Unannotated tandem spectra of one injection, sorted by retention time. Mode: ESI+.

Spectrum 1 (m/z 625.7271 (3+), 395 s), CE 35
1656.0089 Th / 384
1210.6096 Th / 422
1170.4659 Th / 386
1144.4495 Th / 385
802.1469 Th / 405
524.0576 Th / 388
424.8177 Th / 390
221.1377 Th / 999
177.1113 Th / 799
173.4587 Th / 597

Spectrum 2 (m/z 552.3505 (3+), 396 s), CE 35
1027.8634 Th / 168
675.3116 Th / 177
535.4550 Th / 534
427.4991 Th / 185
251.6644 Th / 231
221.1378 Th / 545
177.1115 Th / 840
173.4648 Th / 999
173.4553 Th / 538
163.2282 Th / 155

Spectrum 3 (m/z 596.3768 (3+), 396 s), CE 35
1466.5243 Th / 150
1464.7524 Th / 167
1172.2903 Th / 142
1012.8470 Th / 145
579.4805 Th / 319
243.1498 Th / 228
221.1374 Th / 419
177.1114 Th / 745
173.4668 Th / 272
173.4577 Th / 999

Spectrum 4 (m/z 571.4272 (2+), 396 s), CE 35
428.7614 Th / 216
227.6383 Th / 205
221.1375 Th / 296
177.1116 Th / 444
173.4652 Th / 200
173.4583 Th / 239
147.3714 Th / 236
147.3612 Th / 309
147.3531 Th / 232
133.0852 Th / 999

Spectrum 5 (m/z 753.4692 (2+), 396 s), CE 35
1418.4674 Th / 120
1092.6801 Th / 133
753.4665 Th / 117
745.4594 Th / 222
482.0912 Th / 120
221.1374 Th / 402
177.1113 Th / 427
173.4635 Th / 999
173.4535 Th / 208
133.0853 Th / 966

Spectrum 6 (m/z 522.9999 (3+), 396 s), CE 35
1237.0775 Th / 170
1088.1636 Th / 152
265.1640 Th / 267
243.1504 Th / 182
221.1376 Th / 450
199.1237 Th / 277
177.1114 Th / 276
173.4660 Th / 197
173.4570 Th / 434
133.0852 Th / 999

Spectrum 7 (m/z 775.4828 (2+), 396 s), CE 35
767.4689 Th / 243
484.2825 Th / 160
221.1372 Th / 180
177.1115 Th / 357
173.4611 Th / 360
147.3799 Th / 186
147.3713 Th / 224
147.3616 Th / 233
147.3529 Th / 182
133.0853 Th / 999

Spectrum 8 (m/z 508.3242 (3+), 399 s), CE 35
835.0875 Th / 170
491.4298 Th / 605
439.8948 Th / 161
221.1373 Th / 228
177.1112 Th / 513
175.0957 Th / 152
173.4650 Th / 834
173.4554 Th / 539
155.0983 Th / 183
133.0853 Th / 999

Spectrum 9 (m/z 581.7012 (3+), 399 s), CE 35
753.1910 Th / 251
537.5348 Th / 614
282.2788 Th / 530
221.1376 Th / 694
199.1244 Th / 353
177.1113 Th / 999
173.4627 Th / 403
147.3717 Th / 298
147.3628 Th / 405
147.3540 Th / 428

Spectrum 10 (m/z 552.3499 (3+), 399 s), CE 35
916.5545 Th / 191
701.4276 Th / 163
575.9178 Th / 164
535.4548 Th / 369
265.1636 Th / 310
243.1508 Th / 185
221.1376 Th / 486
177.1113 Th / 699
173.4638 Th / 999
173.4547 Th / 292

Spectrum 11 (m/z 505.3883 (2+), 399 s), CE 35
920.1361 Th / 132
730.2922 Th / 142
608.3841 Th / 157
503.3037 Th / 147
362.2212 Th / 291
264.6605 Th / 133
221.1364 Th / 158
177.1114 Th / 316
173.4580 Th / 999
133.0853 Th / 727

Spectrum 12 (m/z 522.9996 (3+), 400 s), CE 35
1469.1639 Th / 172
812.2739 Th / 163
243.1494 Th / 151
221.1375 Th / 477
199.1244 Th / 213
177.1113 Th / 484
173.4666 Th / 308
173.4577 Th / 886
158.7536 Th / 145
133.0852 Th / 999

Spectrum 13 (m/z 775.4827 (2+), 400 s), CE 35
967.1425 Th / 179
775.4927 Th / 262
594.7640 Th / 183
517.8462 Th / 190
263.1132 Th / 197
221.1376 Th / 264
177.1112 Th / 515
173.4581 Th / 823
133.0853 Th / 999
131.0694 Th / 172

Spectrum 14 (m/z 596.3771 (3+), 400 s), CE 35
1478.3929 Th / 90
778.1395 Th / 88
635.1333 Th / 109
579.4810 Th / 424
368.7073 Th / 88
310.5045 Th / 91
221.1376 Th / 215
199.1244 Th / 130
177.1113 Th / 339
173.4603 Th / 999

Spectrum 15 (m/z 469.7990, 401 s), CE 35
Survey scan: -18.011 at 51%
322.9884 Th / 356
242.1455 Th / 347
133.0851 Th / 487
127.1154 Th / 285
90.0798 Th / 278
89.0592 Th / 999
87.9441 Th / 274

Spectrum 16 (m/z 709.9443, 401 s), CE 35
664.4586 Th / 299
608.3973 Th / 160
448.8806 Th / 103
384.1462 Th / 113
221.1383 Th / 110
177.1125 Th / 247
133.0863 Th / 628
117.0910 Th / 103
89.0599 Th / 999
87.0442 Th / 263

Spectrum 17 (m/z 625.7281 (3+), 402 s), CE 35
1428.7443 Th / 124
528.0958 Th / 119
406.8422 Th / 130
321.1608 Th / 126
251.9505 Th / 121
221.1378 Th / 198
216.8342 Th / 117
177.1114 Th / 356
173.4665 Th / 506
173.4569 Th / 999

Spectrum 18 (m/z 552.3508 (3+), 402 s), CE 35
1471.4825 Th / 128
698.3154 Th / 115
563.3094 Th / 130
545.7399 Th / 121
535.4549 Th / 193
396.4532 Th / 116
221.1377 Th / 264
199.1247 Th / 250
177.1115 Th / 411
173.4598 Th / 999

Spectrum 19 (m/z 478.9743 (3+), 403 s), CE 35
1267.8359 Th / 193
1225.5778 Th / 200
422.6002 Th / 178
411.7270 Th / 204
258.0043 Th / 189
221.1372 Th / 306
177.1116 Th / 295
173.4664 Th / 543
173.4569 Th / 999
133.0853 Th / 853

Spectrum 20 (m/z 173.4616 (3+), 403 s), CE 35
516.1531 Th / 232
482.8106 Th / 216
295.5280 Th / 213
195.8475 Th / 210
190.2471 Th / 219
173.4604 Th / 999
127.8966 Th / 214
127.1224 Th / 981
76.9608 Th / 218
72.0804 Th / 732

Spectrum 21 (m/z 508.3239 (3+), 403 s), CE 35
761.8894 Th / 135
597.0826 Th / 126
491.4286 Th / 428
423.4396 Th / 121
221.1380 Th / 195
177.1113 Th / 468
173.4629 Th / 999
173.4535 Th / 195
172.5973 Th / 122
133.0852 Th / 878

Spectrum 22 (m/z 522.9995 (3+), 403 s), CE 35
1229.6945 Th / 175
1103.0641 Th / 189
1033.4081 Th / 181
925.0498 Th / 179
283.1747 Th / 202
221.1374 Th / 458
199.1250 Th / 217
177.1113 Th / 574
173.4576 Th / 531
133.0853 Th / 999

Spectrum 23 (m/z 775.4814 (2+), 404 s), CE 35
1042.8062 Th / 222
624.4075 Th / 234
283.1734 Th / 230
243.1501 Th / 301
240.9815 Th / 191
221.1378 Th / 250
177.1113 Th / 453
173.4593 Th / 391
134.0887 Th / 162
133.0851 Th / 999

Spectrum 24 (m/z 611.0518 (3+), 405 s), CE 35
570.7121 Th / 999
566.5702 Th / 407
221.1376 Th / 508
199.1245 Th / 296
177.1118 Th / 599
173.4594 Th / 442
147.3670 Th / 391
147.3590 Th / 681
147.3509 Th / 340
147.3420 Th / 351

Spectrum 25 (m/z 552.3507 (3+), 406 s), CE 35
1637.3605 Th / 275
804.6668 Th / 222
535.4531 Th / 786
243.1504 Th / 275
233.6271 Th / 209
233.1154 Th / 219
221.1365 Th / 454
199.1244 Th / 311
177.1113 Th / 999
173.4618 Th / 866

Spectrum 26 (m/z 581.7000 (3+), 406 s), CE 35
1419.0419 Th / 134
904.4595 Th / 126
537.5325 Th / 334
379.3066 Th / 129
306.2737 Th / 131
282.2781 Th / 343
281.2942 Th / 123
221.1375 Th / 177
177.1114 Th / 449
173.4609 Th / 999

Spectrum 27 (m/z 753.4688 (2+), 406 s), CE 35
330.8712 Th / 221
243.1507 Th / 202
226.3106 Th / 215
177.1114 Th / 445
173.4590 Th / 224
147.3780 Th / 283
147.3689 Th / 328
147.3597 Th / 411
147.3495 Th / 210
133.0852 Th / 999

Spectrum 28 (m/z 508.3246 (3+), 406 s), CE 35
967.3041 Th / 201
547.6320 Th / 207
495.9433 Th / 196
491.4291 Th / 525
269.4050 Th / 206
221.1375 Th / 317
199.1243 Th / 389
177.1115 Th / 570
173.4613 Th / 379
133.0852 Th / 999

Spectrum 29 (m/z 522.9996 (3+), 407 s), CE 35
1442.3810 Th / 149
707.7456 Th / 130
470.3945 Th / 120
356.9028 Th / 126
221.1383 Th / 190
199.1239 Th / 128
194.3126 Th / 128
177.1112 Th / 514
173.4596 Th / 999
133.0850 Th / 702

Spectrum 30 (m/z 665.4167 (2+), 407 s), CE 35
1138.3014 Th / 114
794.7684 Th / 119
229.6510 Th / 211
221.1377 Th / 281
199.1250 Th / 161
177.1113 Th / 550
173.4621 Th / 988
134.0888 Th / 113
133.0852 Th / 999
117.0903 Th / 128

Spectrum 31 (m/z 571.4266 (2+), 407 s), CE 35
650.0652 Th / 259
359.4730 Th / 245
221.1371 Th / 361
177.1116 Th / 375
173.4591 Th / 316
147.3632 Th / 247
147.3557 Th / 530
147.3464 Th / 239
147.3366 Th / 217
133.0853 Th / 999

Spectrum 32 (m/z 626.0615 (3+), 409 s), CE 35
1755.0463 Th / 159
1070.9990 Th / 140
1068.8508 Th / 123
911.1678 Th / 123
321.0747 Th / 131
252.4572 Th / 123
177.1114 Th / 186
175.0956 Th / 127
173.4644 Th / 999
173.4550 Th / 401

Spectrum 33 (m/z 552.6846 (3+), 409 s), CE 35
1449.9669 Th / 284
1125.0520 Th / 269
1098.8243 Th / 305
584.4933 Th / 300
535.4539 Th / 788
221.1375 Th / 798
199.1246 Th / 402
177.1113 Th / 999
173.4645 Th / 423
173.4560 Th / 400

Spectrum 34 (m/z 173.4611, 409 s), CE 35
173.4636 Th / 999
169.8054 Th / 446
127.1223 Th / 828
120.2236 Th / 347
71.3443 Th / 458
69.7609 Th / 372
66.6594 Th / 356
56.8205 Th / 340
53.7429 Th / 376
50.4627 Th / 379

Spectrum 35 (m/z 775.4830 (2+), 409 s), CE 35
569.8792 Th / 204
221.1376 Th / 201
177.1113 Th / 418
173.4618 Th / 402
147.3761 Th / 237
147.3673 Th / 318
147.3593 Th / 276
147.3491 Th / 305
147.3412 Th / 214
133.0852 Th / 999

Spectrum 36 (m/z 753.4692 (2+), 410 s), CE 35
1106.9799 Th / 202
753.4764 Th / 219
353.2159 Th / 308
221.1370 Th / 217
173.4641 Th / 212
147.3866 Th / 234
147.3689 Th / 242
147.3595 Th / 447
147.3500 Th / 276
133.0852 Th / 999

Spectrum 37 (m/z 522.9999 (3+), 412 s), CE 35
767.4628 Th / 235
229.6498 Th / 226
221.1372 Th / 268
177.1113 Th / 405
173.4621 Th / 397
147.3750 Th / 236
147.3654 Th / 309
147.3563 Th / 311
147.3465 Th / 249
133.0852 Th / 999

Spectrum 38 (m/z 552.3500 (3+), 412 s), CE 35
1285.6295 Th / 145
1228.9275 Th / 131
535.4538 Th / 378
473.5092 Th / 130
384.1919 Th / 145
221.1373 Th / 183
199.1248 Th / 165
177.1113 Th / 555
173.4681 Th / 200
173.4592 Th / 999

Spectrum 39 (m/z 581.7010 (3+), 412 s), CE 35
1688.5254 Th / 101
699.4477 Th / 92
537.5330 Th / 262
282.2777 Th / 144
227.2338 Th / 85
221.6385 Th / 86
221.1368 Th / 260
189.6892 Th / 85
177.1112 Th / 251
173.4611 Th / 999

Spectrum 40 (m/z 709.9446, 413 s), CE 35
664.4578 Th / 198
654.9391 Th / 93
529.3622 Th / 90
181.0441 Th / 97
177.1127 Th / 247
174.1080 Th / 98
133.0863 Th / 572
89.0599 Th / 999
87.0443 Th / 307

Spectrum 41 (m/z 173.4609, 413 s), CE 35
147.0466 Th / 800
122.0848 Th / 999
120.0368 Th / 982
119.0554 Th / 765

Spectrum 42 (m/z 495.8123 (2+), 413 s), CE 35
490.8067 Th / 999
489.8039 Th / 238
472.7963 Th / 500
427.7993 Th / 375
382.8010 Th / 470
381.7994 Th / 209
337.8034 Th / 446
336.8015 Th / 233
319.7917 Th / 297
173.4576 Th / 309

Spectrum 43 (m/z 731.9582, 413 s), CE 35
599.5159 Th / 133
548.7141 Th / 136
465.9052 Th / 124
347.8302 Th / 119
244.2688 Th / 131
221.1389 Th / 194
177.1129 Th / 374
133.0863 Th / 792
89.0599 Th / 999
87.0441 Th / 233

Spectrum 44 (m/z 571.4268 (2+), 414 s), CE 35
959.7659 Th / 208
952.3849 Th / 221
661.6717 Th / 201
491.4279 Th / 212
345.8958 Th / 187
334.6986 Th / 214
177.1114 Th / 398
173.4663 Th / 607
173.4567 Th / 999
133.0852 Th / 951

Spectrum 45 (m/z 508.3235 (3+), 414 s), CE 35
976.7841 Th / 207
491.4282 Th / 523
342.2602 Th / 184
243.1494 Th / 191
229.4862 Th / 186
221.1373 Th / 380
177.1113 Th / 514
173.4665 Th / 211
173.4591 Th / 592
133.0851 Th / 999

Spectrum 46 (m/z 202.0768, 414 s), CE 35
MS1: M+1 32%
202.0769 Th / 999
98.1369 Th / 27
96.1016 Th / 27
94.0689 Th / 27
80.0750 Th / 28
65.0582 Th / 34

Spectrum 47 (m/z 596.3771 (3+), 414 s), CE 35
732.5948 Th / 86
698.6918 Th / 72
612.1749 Th / 79
579.4804 Th / 285
377.1267 Th / 77
333.9958 Th / 70
311.0283 Th / 74
221.1374 Th / 127
177.1114 Th / 146
173.4622 Th / 999

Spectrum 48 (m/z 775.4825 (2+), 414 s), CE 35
534.7780 Th / 216
532.1733 Th / 185
344.5397 Th / 213
330.2723 Th / 178
243.5663 Th / 185
234.5061 Th / 219
221.1378 Th / 261
177.1115 Th / 474
173.4634 Th / 392
133.0853 Th / 999

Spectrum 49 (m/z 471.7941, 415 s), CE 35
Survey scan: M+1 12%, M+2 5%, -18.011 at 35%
462.7029 Th / 856
304.7353 Th / 865
261.2468 Th / 818
259.2293 Th / 999
230.2696 Th / 917
161.1678 Th / 831
161.0921 Th / 868
157.9336 Th / 971
116.8529 Th / 843
116.1439 Th / 854

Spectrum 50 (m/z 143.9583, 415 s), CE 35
116.9712 Th / 999
98.0959 Th / 661
97.9172 Th / 551
86.0596 Th / 695
65.9917 Th / 587

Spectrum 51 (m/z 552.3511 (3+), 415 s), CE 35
879.9993 Th / 117
535.4562 Th / 249
320.3835 Th / 110
265.1640 Th / 132
221.1367 Th / 214
202.6561 Th / 111
199.1245 Th / 242
177.1112 Th / 248
173.4592 Th / 999
146.0930 Th / 121

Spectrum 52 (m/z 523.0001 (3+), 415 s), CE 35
1545.3862 Th / 199
363.1542 Th / 165
221.2777 Th / 166
221.1375 Th / 252
177.1117 Th / 507
173.4639 Th / 999
173.4547 Th / 285
156.7541 Th / 163
145.5662 Th / 144
133.0852 Th / 799

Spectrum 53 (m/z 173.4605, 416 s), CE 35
126.9843 Th / 996
113.0711 Th / 824
71.0441 Th / 936
53.0708 Th / 999

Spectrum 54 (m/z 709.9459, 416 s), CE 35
664.4602 Th / 164
651.3601 Th / 106
496.2718 Th / 175
221.1384 Th / 170
177.1125 Th / 205
134.0896 Th / 101
133.0862 Th / 457
89.0599 Th / 999
88.8620 Th / 104
87.0442 Th / 241

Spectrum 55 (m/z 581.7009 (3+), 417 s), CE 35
1620.8719 Th / 448
569.2910 Th / 466
537.5331 Th / 493
442.6570 Th / 411
417.2472 Th / 438
282.2784 Th / 731
199.1240 Th / 535
184.1654 Th / 459
177.1112 Th / 809
173.4581 Th / 999

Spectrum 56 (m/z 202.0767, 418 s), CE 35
202.0769 Th / 999
138.1772 Th / 36
102.0906 Th / 36

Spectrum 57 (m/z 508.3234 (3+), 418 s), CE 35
609.3300 Th / 137
491.4308 Th / 235
307.9089 Th / 149
265.1956 Th / 160
232.4937 Th / 141
221.1375 Th / 378
210.3632 Th / 153
177.1113 Th / 323
173.4620 Th / 999
133.0853 Th / 630

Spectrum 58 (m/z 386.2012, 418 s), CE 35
325.3283 Th / 432
131.0806 Th / 999
103.1076 Th / 447
68.0887 Th / 446

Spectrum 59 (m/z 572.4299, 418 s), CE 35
214.0976 Th / 148
133.0852 Th / 400
132.9613 Th / 159
89.0591 Th / 999

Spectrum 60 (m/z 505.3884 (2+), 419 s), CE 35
734.1082 Th / 280
720.5458 Th / 269
552.6056 Th / 262
362.2217 Th / 562
221.1375 Th / 290
208.0930 Th / 260
177.1114 Th / 493
173.4655 Th / 908
173.4558 Th / 909
133.0853 Th / 999

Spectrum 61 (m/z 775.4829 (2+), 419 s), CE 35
767.4750 Th / 146
719.4353 Th / 112
707.5917 Th / 104
679.1638 Th / 105
398.9554 Th / 114
221.1375 Th / 181
177.1115 Th / 187
173.4673 Th / 270
173.4579 Th / 999
133.0851 Th / 447

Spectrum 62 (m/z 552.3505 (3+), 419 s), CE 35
983.4671 Th / 120
570.9012 Th / 103
535.4528 Th / 214
493.1270 Th / 107
243.1502 Th / 115
221.1372 Th / 195
199.1243 Th / 218
177.1116 Th / 265
173.4628 Th / 999
158.1068 Th / 98

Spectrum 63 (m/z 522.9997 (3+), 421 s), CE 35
1564.6139 Th / 231
1083.3093 Th / 230
561.9054 Th / 224
540.2371 Th / 219
346.5531 Th / 215
288.6140 Th / 227
221.1376 Th / 240
177.1111 Th / 600
173.4610 Th / 560
133.0851 Th / 999

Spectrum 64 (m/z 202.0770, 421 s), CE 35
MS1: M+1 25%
202.0769 Th / 999
150.9521 Th / 40
141.8821 Th / 32
141.0133 Th / 41

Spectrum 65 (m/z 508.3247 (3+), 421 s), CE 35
491.4292 Th / 696
358.4923 Th / 236
221.1377 Th / 317
177.1111 Th / 464
173.4612 Th / 439
147.3728 Th / 222
147.3640 Th / 411
147.3547 Th / 350
147.3460 Th / 263
133.0852 Th / 999

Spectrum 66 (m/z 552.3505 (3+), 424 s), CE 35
1542.6591 Th / 177
535.4536 Th / 315
358.1343 Th / 176
315.0407 Th / 183
230.2061 Th / 171
221.1367 Th / 203
199.1243 Th / 241
177.1112 Th / 404
173.4663 Th / 569
173.4567 Th / 999

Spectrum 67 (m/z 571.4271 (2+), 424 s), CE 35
680.4092 Th / 274
439.5248 Th / 217
396.5275 Th / 215
273.1720 Th / 255
221.1374 Th / 317
177.1110 Th / 423
173.4606 Th / 978
133.0852 Th / 999
132.4177 Th / 185
131.0702 Th / 215

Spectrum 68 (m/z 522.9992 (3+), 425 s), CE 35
1329.9078 Th / 252
508.1758 Th / 189
330.8434 Th / 249
281.4599 Th / 233
266.5289 Th / 200
263.4568 Th / 192
221.1376 Th / 282
177.1115 Th / 492
173.4615 Th / 478
133.0852 Th / 999

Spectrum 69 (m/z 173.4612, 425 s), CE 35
173.4633 Th / 898
164.0816 Th / 555
147.3812 Th / 663
147.3727 Th / 718
147.3619 Th / 966
147.3541 Th / 999
147.3434 Th / 782
123.7342 Th / 547
55.4405 Th / 545
52.0004 Th / 515

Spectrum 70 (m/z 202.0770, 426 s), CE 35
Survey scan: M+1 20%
202.0769 Th / 999
119.0299 Th / 35
110.0701 Th / 33
86.0957 Th / 40
66.9823 Th / 31

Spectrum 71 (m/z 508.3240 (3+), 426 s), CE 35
1128.7490 Th / 267
491.4285 Th / 551
463.3973 Th / 313
177.1111 Th / 531
173.4608 Th / 548
147.3732 Th / 296
147.3635 Th / 426
147.3549 Th / 419
147.3455 Th / 330
133.0852 Th / 999

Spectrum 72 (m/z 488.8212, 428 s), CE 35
271.1042 Th / 385
227.0956 Th / 365
122.8432 Th / 431
122.1465 Th / 344
89.0592 Th / 999
87.9608 Th / 346
73.0281 Th / 334
72.9342 Th / 397

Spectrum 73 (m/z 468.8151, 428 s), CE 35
448.4791 Th / 525
402.0887 Th / 500
361.7935 Th / 740
283.1746 Th / 802
217.2221 Th / 444
133.0853 Th / 589
128.0040 Th / 408
89.0592 Th / 999

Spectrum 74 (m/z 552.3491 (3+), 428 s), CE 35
1649.5822 Th / 216
1573.7546 Th / 185
1482.4005 Th / 187
1236.2491 Th / 162
1042.2787 Th / 182
535.4542 Th / 289
318.6108 Th / 149
177.1115 Th / 426
173.4648 Th / 999
173.4553 Th / 534

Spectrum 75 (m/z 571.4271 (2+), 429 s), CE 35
905.6866 Th / 218
828.4033 Th / 115
532.0880 Th / 114
498.7140 Th / 174
226.5819 Th / 119
221.1367 Th / 157
177.1114 Th / 208
173.4672 Th / 160
173.4583 Th / 999
133.0853 Th / 469

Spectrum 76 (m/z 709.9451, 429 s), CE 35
664.4586 Th / 306
608.3963 Th / 205
565.3743 Th / 134
552.3348 Th / 133
496.2690 Th / 129
177.1125 Th / 247
139.8906 Th / 131
133.0862 Th / 562
89.0599 Th / 999
87.0441 Th / 154

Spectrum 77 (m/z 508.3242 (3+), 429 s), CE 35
1112.0054 Th / 105
476.2167 Th / 91
228.2725 Th / 90
197.1271 Th / 88
195.8340 Th / 86
185.3624 Th / 75
177.1110 Th / 261
173.4608 Th / 999
142.0001 Th / 79
133.0853 Th / 429

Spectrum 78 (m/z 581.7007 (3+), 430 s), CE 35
537.5341 Th / 999
282.2786 Th / 990
199.1244 Th / 393
177.1117 Th / 404
173.4652 Th / 404
173.4585 Th / 532
147.3727 Th / 433
147.3647 Th / 775
147.3557 Th / 570
147.3376 Th / 425

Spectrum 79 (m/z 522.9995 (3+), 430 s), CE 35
1131.4487 Th / 299
385.8217 Th / 267
177.1115 Th / 583
173.4637 Th / 319
147.3808 Th / 293
147.3728 Th / 320
147.3634 Th / 357
147.3550 Th / 475
147.3462 Th / 284
133.0853 Th / 999

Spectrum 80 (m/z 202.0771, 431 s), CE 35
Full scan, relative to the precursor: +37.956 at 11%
202.0770 Th / 999
154.0305 Th / 31
119.8493 Th / 32
112.8477 Th / 37
81.0932 Th / 32
55.9126 Th / 41

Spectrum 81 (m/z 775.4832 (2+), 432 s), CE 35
1474.1840 Th / 364
1459.4697 Th / 309
767.4699 Th / 297
575.2002 Th / 309
415.2541 Th / 297
250.0217 Th / 303
177.1115 Th / 814
173.4656 Th / 485
173.4572 Th / 568
133.0852 Th / 999

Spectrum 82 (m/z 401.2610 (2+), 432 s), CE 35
605.4991 Th / 541
599.5834 Th / 584
298.2394 Th / 532
173.4654 Th / 588
173.4582 Th / 999
147.3648 Th / 836
147.3551 Th / 654
147.3453 Th / 597
133.0854 Th / 811
89.0593 Th / 973

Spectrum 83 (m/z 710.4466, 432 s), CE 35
226.2729 Th / 156
177.1117 Th / 166
159.0363 Th / 140
133.0863 Th / 675
133.0809 Th / 215
89.0599 Th / 999
88.9889 Th / 156
87.0442 Th / 212

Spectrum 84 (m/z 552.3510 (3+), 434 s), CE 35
535.4530 Th / 392
243.1513 Th / 409
221.1375 Th / 646
220.3518 Th / 384
177.1113 Th / 999
173.4607 Th / 738
147.3696 Th / 531
147.3609 Th / 528
147.3519 Th / 559
147.3433 Th / 401

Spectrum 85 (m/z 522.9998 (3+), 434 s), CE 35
1188.6350 Th / 175
866.8332 Th / 159
846.2881 Th / 145
762.1368 Th / 144
311.1498 Th / 142
283.9580 Th / 150
199.1249 Th / 183
177.1114 Th / 335
173.4629 Th / 999
133.0852 Th / 413

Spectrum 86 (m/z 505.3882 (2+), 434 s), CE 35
658.2464 Th / 181
614.2523 Th / 170
602.1920 Th / 201
557.1819 Th / 156
422.5746 Th / 176
413.2579 Th / 178
362.2218 Th / 231
245.0987 Th / 161
173.4581 Th / 999
133.0853 Th / 778

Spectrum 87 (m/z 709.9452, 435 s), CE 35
455.0788 Th / 140
451.1445 Th / 130
444.0726 Th / 168
312.0899 Th / 155
177.1122 Th / 318
164.2106 Th / 150
133.0863 Th / 910
108.8663 Th / 128
89.0599 Th / 999
87.0441 Th / 275

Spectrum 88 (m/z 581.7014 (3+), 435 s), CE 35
1232.7719 Th / 307
838.7975 Th / 267
756.6438 Th / 241
624.9847 Th / 245
448.9102 Th / 263
319.9352 Th / 248
210.8627 Th / 230
177.1112 Th / 472
173.4657 Th / 999
173.4559 Th / 894

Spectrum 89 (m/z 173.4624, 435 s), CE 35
173.4636 Th / 630
149.4743 Th / 201
114.0908 Th / 999
95.6133 Th / 203
78.8321 Th / 199
73.6126 Th / 203
65.6684 Th / 197
58.0284 Th / 321
53.7423 Th / 249
52.2063 Th / 233

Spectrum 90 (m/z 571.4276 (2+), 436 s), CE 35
680.4197 Th / 223
469.7910 Th / 240
408.3410 Th / 221
177.1112 Th / 311
173.4582 Th / 338
147.3745 Th / 283
147.3660 Th / 291
147.3563 Th / 432
147.3470 Th / 300
133.0852 Th / 999

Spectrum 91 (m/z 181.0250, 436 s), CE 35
181.0249 Th / 166
163.9986 Th / 57
163.0033 Th / 161
139.9873 Th / 999
122.9608 Th / 242
121.9768 Th / 157
102.1102 Th / 57
79.9552 Th / 153
63.9021 Th / 62
62.9288 Th / 171

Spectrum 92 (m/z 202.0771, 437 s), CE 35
202.0768 Th / 999
173.4667 Th / 98
173.4575 Th / 314
144.4689 Th / 32
108.5840 Th / 30
72.6537 Th / 29
67.5959 Th / 29
64.8153 Th / 28
55.7814 Th / 29
55.7430 Th / 34

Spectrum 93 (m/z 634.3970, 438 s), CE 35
567.5826 Th / 637
272.8034 Th / 585
227.1700 Th / 777
225.0138 Th / 669
89.0592 Th / 999

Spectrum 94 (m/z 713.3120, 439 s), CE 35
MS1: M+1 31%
532.2406 Th / 132
475.2219 Th / 121
457.2098 Th / 167
447.2266 Th / 161
429.2147 Th / 175
312.1566 Th / 96
223.1079 Th / 138
136.0760 Th / 999
133.0861 Th / 95
89.0598 Th / 234

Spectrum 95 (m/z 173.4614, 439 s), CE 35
156.1123 Th / 766
142.0604 Th / 329
141.0763 Th / 998
114.0908 Th / 999
113.1072 Th / 401
72.9836 Th / 318
72.0804 Th / 338
72.0440 Th / 443
70.0648 Th / 572
67.9688 Th / 350

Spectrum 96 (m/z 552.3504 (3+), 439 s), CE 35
1361.2572 Th / 568
535.4551 Th / 950
426.6735 Th / 550
177.1113 Th / 726
173.4617 Th / 769
147.3722 Th / 737
147.3631 Th / 738
147.3539 Th / 877
147.3354 Th / 540
136.0751 Th / 999

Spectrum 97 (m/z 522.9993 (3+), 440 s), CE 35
919.1942 Th / 145
471.8420 Th / 139
447.4750 Th / 162
407.2740 Th / 135
265.1628 Th / 161
177.5043 Th / 125
177.1110 Th / 216
173.4666 Th / 290
173.4578 Th / 999
133.0851 Th / 430

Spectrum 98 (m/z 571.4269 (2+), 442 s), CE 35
767.4569 Th / 150
573.2379 Th / 144
515.2097 Th / 367
324.3798 Th / 146
271.7124 Th / 137
221.1375 Th / 155
177.1110 Th / 179
173.4660 Th / 688
173.4565 Th / 999
133.0852 Th / 534

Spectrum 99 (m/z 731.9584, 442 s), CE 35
704.3105 Th / 132
659.7399 Th / 122
178.2294 Th / 107
177.1127 Th / 313
177.1041 Th / 119
161.0407 Th / 116
133.0863 Th / 410
133.0815 Th / 116
89.0599 Th / 999
87.0441 Th / 185

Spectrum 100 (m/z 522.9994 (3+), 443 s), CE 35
675.0969 Th / 161
668.0795 Th / 158
452.1968 Th / 187
440.2152 Th / 170
242.6859 Th / 153
202.0125 Th / 153
177.1116 Th / 189
173.4652 Th / 999
173.4557 Th / 895
133.0851 Th / 577

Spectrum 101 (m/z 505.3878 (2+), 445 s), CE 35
718.7023 Th / 109
515.0309 Th / 129
503.3046 Th / 114
362.2209 Th / 260
254.3813 Th / 94
246.6620 Th / 94
243.6530 Th / 97
177.1115 Th / 157
173.4617 Th / 999
133.0851 Th / 352

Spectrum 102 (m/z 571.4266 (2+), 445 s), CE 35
428.7617 Th / 640
360.5671 Th / 429
313.7413 Th / 424
309.1884 Th / 440
177.1111 Th / 980
173.4639 Th / 634
147.3658 Th / 435
147.3570 Th / 504
147.3464 Th / 517
133.0852 Th / 999

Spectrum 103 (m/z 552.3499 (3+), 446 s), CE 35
1501.7126 Th / 691
1474.2137 Th / 509
535.4543 Th / 858
269.2112 Th / 502
221.1375 Th / 620
177.1106 Th / 871
173.4594 Th / 853
147.3694 Th / 536
147.3605 Th / 999
147.3523 Th / 515

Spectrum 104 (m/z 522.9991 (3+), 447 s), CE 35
1430.1320 Th / 415
1357.9673 Th / 440
789.4269 Th / 357
423.7201 Th / 440
330.8446 Th / 430
304.9592 Th / 356
221.1372 Th / 635
177.1105 Th / 440
173.4633 Th / 999
133.0851 Th / 894

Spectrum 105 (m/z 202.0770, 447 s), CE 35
202.0768 Th / 999
195.1732 Th / 28
168.9753 Th / 31
137.8821 Th / 30
119.8736 Th / 28
118.0136 Th / 29
72.9766 Th / 34
64.0139 Th / 28
58.9111 Th / 28
53.0760 Th / 34

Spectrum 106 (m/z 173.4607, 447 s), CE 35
141.0768 Th / 413
125.9767 Th / 412
114.0544 Th / 630
113.0703 Th / 808
97.0280 Th / 454
86.0596 Th / 999
60.0554 Th / 417
58.0682 Th / 370

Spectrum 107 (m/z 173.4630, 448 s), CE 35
128.0815 Th / 455
125.0265 Th / 496
114.0544 Th / 999
113.0707 Th / 473
88.9680 Th / 433
86.0596 Th / 947
71.0416 Th / 434
69.0331 Th / 650
60.0401 Th / 489

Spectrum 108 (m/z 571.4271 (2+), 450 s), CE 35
924.3351 Th / 315
609.3846 Th / 274
443.9556 Th / 273
431.5959 Th / 288
351.5804 Th / 273
342.7491 Th / 310
219.3575 Th / 273
177.1113 Th / 295
173.4609 Th / 999
133.0854 Th / 930

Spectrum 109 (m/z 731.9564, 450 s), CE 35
691.2850 Th / 167
378.8330 Th / 178
326.2574 Th / 189
228.7818 Th / 162
222.0056 Th / 148
221.1374 Th / 227
177.1122 Th / 263
133.0862 Th / 558
89.0599 Th / 999
87.0441 Th / 351

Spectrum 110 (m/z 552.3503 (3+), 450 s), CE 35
1468.6687 Th / 226
1017.3597 Th / 206
993.2152 Th / 207
784.4852 Th / 245
535.4548 Th / 551
290.2997 Th / 193
221.1371 Th / 363
177.1115 Th / 435
173.4656 Th / 999
173.4557 Th / 925

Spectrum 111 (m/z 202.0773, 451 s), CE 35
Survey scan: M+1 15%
202.0768 Th / 999
196.2472 Th / 27
126.8608 Th / 30
109.0784 Th / 28
102.0909 Th / 38
86.0959 Th / 37

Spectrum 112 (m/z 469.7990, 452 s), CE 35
155.8076 Th / 427
121.8930 Th / 457
110.8529 Th / 452
89.0592 Th / 803
70.0647 Th / 999
67.9731 Th / 381

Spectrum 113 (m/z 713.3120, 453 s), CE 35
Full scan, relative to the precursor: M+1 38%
532.2425 Th / 246
475.2209 Th / 101
457.2102 Th / 149
447.2267 Th / 142
429.2151 Th / 132
402.1680 Th / 165
239.1034 Th / 80
223.1083 Th / 180
182.0815 Th / 72
136.0760 Th / 999

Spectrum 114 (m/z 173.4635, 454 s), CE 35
114.0543 Th / 999
113.0703 Th / 641
106.9581 Th / 399
95.0592 Th / 388
95.0094 Th / 372
88.9965 Th / 382
86.0596 Th / 782
64.0933 Th / 348
61.0626 Th / 379

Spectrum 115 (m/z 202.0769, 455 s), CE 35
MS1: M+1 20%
202.0768 Th / 999
132.8649 Th / 32
125.1242 Th / 31
102.0910 Th / 42
89.9166 Th / 30
83.9000 Th / 31
70.0190 Th / 32
55.8986 Th / 35
53.9209 Th / 28
53.0735 Th / 33

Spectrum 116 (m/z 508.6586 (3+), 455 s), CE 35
1489.8618 Th / 314
1011.0155 Th / 314
966.3280 Th / 325
673.5399 Th / 321
491.4313 Th / 306
443.2541 Th / 309
221.1375 Th / 529
177.1115 Th / 432
173.4638 Th / 537
133.0851 Th / 999

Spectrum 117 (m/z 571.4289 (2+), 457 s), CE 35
509.0494 Th / 244
426.3223 Th / 235
417.4316 Th / 251
366.7547 Th / 230
295.1025 Th / 274
245.2781 Th / 225
201.3519 Th / 223
177.1112 Th / 322
173.4598 Th / 792
133.0853 Th / 999

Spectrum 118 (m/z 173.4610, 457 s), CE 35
143.9825 Th / 426
86.0596 Th / 999
82.9473 Th / 409
69.0333 Th / 494
62.0938 Th / 420

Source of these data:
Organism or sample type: Homo sapiens
MS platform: Obitrap ID-X Tribrid
Study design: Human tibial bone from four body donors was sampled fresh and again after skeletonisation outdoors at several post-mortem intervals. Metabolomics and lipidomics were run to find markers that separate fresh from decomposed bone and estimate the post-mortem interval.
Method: HILIC, positive ESI, metabolomics
Time: 2-10 days (fresh, pre-placement)
Clinical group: deceased body donor
Decomposition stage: Fresh
Material: tibial bone
Project: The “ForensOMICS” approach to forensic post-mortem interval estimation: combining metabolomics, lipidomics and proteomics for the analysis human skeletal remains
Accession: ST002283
